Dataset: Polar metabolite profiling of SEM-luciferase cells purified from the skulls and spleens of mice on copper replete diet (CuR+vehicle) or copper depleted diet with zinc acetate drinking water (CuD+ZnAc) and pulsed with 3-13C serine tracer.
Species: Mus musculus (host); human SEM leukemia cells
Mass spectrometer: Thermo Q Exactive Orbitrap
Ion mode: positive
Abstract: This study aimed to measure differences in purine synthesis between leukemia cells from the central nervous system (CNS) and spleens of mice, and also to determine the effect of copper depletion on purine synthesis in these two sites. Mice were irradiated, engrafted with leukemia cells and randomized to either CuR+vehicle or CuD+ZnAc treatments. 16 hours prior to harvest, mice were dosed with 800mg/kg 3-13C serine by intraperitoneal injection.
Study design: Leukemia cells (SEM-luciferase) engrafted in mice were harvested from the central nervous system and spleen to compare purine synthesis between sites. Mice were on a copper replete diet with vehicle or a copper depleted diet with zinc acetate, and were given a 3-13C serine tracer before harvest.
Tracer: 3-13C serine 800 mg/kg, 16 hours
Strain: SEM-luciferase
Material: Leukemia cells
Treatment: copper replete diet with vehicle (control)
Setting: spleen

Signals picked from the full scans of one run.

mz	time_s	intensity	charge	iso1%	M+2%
85.076	6	1.0e6	-	-	-
98.071	7	5.5e5	-	-	-
115.050	7	9.3e4	-	-	-
179.034	10	1.5e5	-	-	-
282.270	10	9.7e4	-	-	-
368.148	10	8.9e4	-	-	-
377.307	11	9.3e4	-	-	-
186.112	11	8.9e4	-	-	-
71.938	13	1.2e6	-	-	-
71.938	13	9.9e5	-	-	-
173.136	13	1.4e5	-	-	-
433.306	13	1.1e5	-	-	-
290.875	13	1.1e5	-	-	-
648.371	13	9.5e4	-	-	-
483.379	13	8.8e4	-	-	-
753.377	14	1.1e5	-	-	-
354.211	14	1.0e5	-	-	-
240.176	14	9.1e4	-	-	-
536.131	15	8.7e4	-	-	-
309.215	16	9.3e4	-	-	-
411.355	16	8.9e4	-	-	-
127.050	16	8.9e4	-	-	-
240.155	16	8.7e4	-	-	-
432.255	18	1.3e5	-	-	-
116.126	18	9.8e4	-	-	-
99.091	20	1.1e5	-	-	-
527.401	21	9.3e4	-	-	-
71.939	22	1.2e6	-	-	-
440.918	22	1.2e5	-	-	-
452.369	23	1.3e5	-	-	-
375.303	23	1.1e5	-	-	-
130.086	23	9.1e4	-	-	-
758.537	26	1.0e5	-	-	-
140.106	27	9.8e4	-	-	-
443.395	27	9.1e4	-	-	-
89.079	28	1.1e5	-	-	-
182.080	28	1.1e5	-	-	-
556.408	28	1.1e5	-	-	-
282.269	28	1.0e5	-	-	-
196.096	28	9.6e4	-	-	-
214.226	28	8.7e4	-	-	-
332.266	30	1.0e5	-	-	-
272.178	30	9.3e4	-	-	-
234.181	31	9.7e4	-	-	-
388.250	31	9.6e4	-	-	-
129.138	31	9.0e4	-	-	-
112.112	34	1.0e5	-	-	-
222.146	34	1.0e5	-	-	-
284.197	34	9.9e4	-	-	-
144.065	34	9.2e4	-	-	-
435.194	34	9.1e4	-	-	-
313.273	35	1.3e5	-	-	-
256.169	35	1.1e5	-	-	-
208.131	35	9.8e4	-	-	-
230.198	35	9.6e4	-	-	-
124.112	35	9.1e4	-	-	-
527.401	35	8.7e4	-	-	-
216.976	36	1.1e5	-	-	-
278.238	37	3.1e5	-	-	-
448.265	37	1.1e5	-	-	-
344.300	37	1.0e5	-	-	-
302.185	37	1.0e5	-	-	-
312.114	38	1.1e5	-	-	-
228.155	38	1.0e5	-	-	-
377.307	38	9.8e4	-	-	-
439.357	38	9.0e4	-	-	-
90.055	40	1.1e5	-	-	-
309.215	40	9.1e4	-	-	-
210.195	41	9.7e4	-	-	-
150.102	42	9.6e4	-	-	-
476.277	42	9.2e4	-	-	-
647.352	42	8.9e4	-	-	-
354.971	45	1.1e5	-	-	-
796.510	48	1.2e5	-	-	-
112.087	49	9.9e5	-	-	-
73.076	49	7.7e5	-	-	-
140.081	49	4.6e5	-	-	-
137.082	49	4.3e5	-	-	-
154.097	49	3.4e5	-	-	-
151.097	49	3.1e5	-	-	-
193.108	49	2.6e5	-	-	-
166.097	49	2.6e5	-	-	-
152.081	49	2.4e5	-	-	-
179.092	49	2.4e5	-	-	-
163.097	49	1.9e5	-	-	-
126.066	49	1.8e5	-	-	-
156.076	49	1.6e5	-	-	-
148.086	49	1.6e5	-	-	-
115.086	49	1.5e5	-	-	-
334.281	49	1.4e5	-	-	-
138.102	49	1.3e5	-	-	-
139.097	49	1.3e5	-	-	-
114.066	49	1.2e5	-	-	-
234.181	49	1.2e5	-	-	-
411.336	49	1.1e5	-	-	-
195.185	49	1.0e5	-	-	-
212.126	49	1.0e5	-	-	-
139.086	49	9.7e4	-	-	-
299.150	49	9.3e4	-	-	-
85.076	50	1.1e6	-	-	-
98.071	50	9.7e5	-	-	-
103.086	50	3.2e5	-	-	-
119.081	50	2.4e5	-	-	-
126.102	50	2.0e5	-	-	-
117.065	50	1.6e5	-	-	-
110.071	50	1.4e5	-	-	-
127.086	50	1.4e5	-	-	-
102.091	51	9.4e4	-	-	-
328.282	51	9.2e4	-	-	-
216.156	51	8.9e4	-	-	-
71.938	52	1.3e6	-	-	-
465.348	54	1.3e5	-	-	-
162.091	54	1.1e5	-	-	-
429.363	55	1.3e5	-	-	-
240.176	55	9.9e4	-	-	-
198.112	55	9.1e4	-	-	-
247.160	56	1.5e5	-	-	-
133.079	56	1.4e5	-	-	-
182.077	56	1.2e5	-	-	-
290.874	56	1.0e5	-	-	-
445.309	56	9.5e4	-	-	-
746.533	56	9.1e4	-	-	-
71.939	57	1.4e6	-	-	-
250.886	57	1.4e5	-	-	-
72.162	57	1.2e5	-	-	-
222.146	57	1.1e5	-	-	-
758.538	57	1.0e5	-	-	-
168.065	57	1.0e5	-	-	-
277.190	57	1.0e5	-	-	-
213.158	57	1.0e5	-	-	-
258.199	57	9.8e4	-	-	-
135.080	57	8.9e4	-	-	-
90.055	57	8.8e4	-	-	-
435.194	58	1.3e5	-	-	-
154.122	58	1.0e5	-	-	-
647.352	58	1.0e5	-	-	-
538.161	58	9.8e4	-	-	-
814.432	58	9.6e4	-	-	-
360.221	58	9.5e4	-	-	-
163.075	58	9.0e4	-	-	-
182.080	58	9.0e4	-	-	-
128.106	59	9.8e4	-	-	-
201.167	61	9.8e4	-	-	-
238.176	62	1.0e5	-	-	-
230.135	63	1.0e5	-	-	-
302.221	63	8.8e4	-	-	-
372.219	64	1.2e5	-	-	-
173.136	64	9.2e4	-	-	-
101.071	65	7.0e5	-	-	-
97.076	65	3.0e5	-	-	-
309.215	65	1.1e5	-	-	-
160.901	66	1.3e5	-	-	-
267.188	66	1.3e5	-	-	-
282.270	66	9.6e4	-	-	-
340.866	66	9.5e4	-	-	-
188.127	66	9.2e4	-	-	-
452.369	66	9.0e4	-	-	-
702.503	68	1.0e5	-	-	-
184.132	68	1.0e5	-	-	-
164.143	68	9.6e4	-	-	-
328.282	68	9.4e4	-	-	-
121.101	68	8.8e4	-	-	-
382.324	70	1.1e5	-	-	-
284.285	70	9.9e4	-	-	-
527.402	70	9.5e4	-	-	-
135.080	72	1.1e5	-	-	-
433.306	72	1.0e5	-	-	-
216.156	72	1.0e5	-	-	-
196.133	72	1.0e5	-	-	-
432.255	72	1.0e5	-	-	-
198.112	72	9.8e4	-	-	-
224.125	72	9.0e4	-	-	-
312.264	72	8.8e4	-	-	-
269.203	73	1.1e5	-	-	-
184.919	73	1.1e5	-	-	-
256.148	73	8.7e4	-	-	-
445.310	75	1.1e5	-	-	-
180.174	75	9.5e4	-	-	-
452.221	75	9.3e4	-	-	-
808.552	75	9.1e4	-	-	-
73.076	76	6.8e5	-	-	-
112.087	76	6.0e5	-	-	-
234.913	76	3.2e5	-	-	-
125.082	76	2.2e5	-	-	-
149.082	76	1.6e5	-	-	-
182.080	76	9.3e4	-	-	-
165.113	77	2.3e5	-	-	-
408.286	77	2.0e5	-	-	-
99.055	77	1.4e5	-	-	-
376.299	77	1.1e5	-	-	-
371.144	78	3.2e5	-	-	-
168.945	78	2.4e5	-	-	-
518.223	78	1.6e5	-	-	-
460.393	78	1.0e5	-	-	-
392.294	78	9.2e4	-	-	-
87.091	79	4.9e5	-	-	-
103.086	79	3.6e5	-	-	-
182.164	79	3.2e5	-	-	-
128.118	79	2.9e5	-	-	-
385.159	79	1.6e5	-	-	-
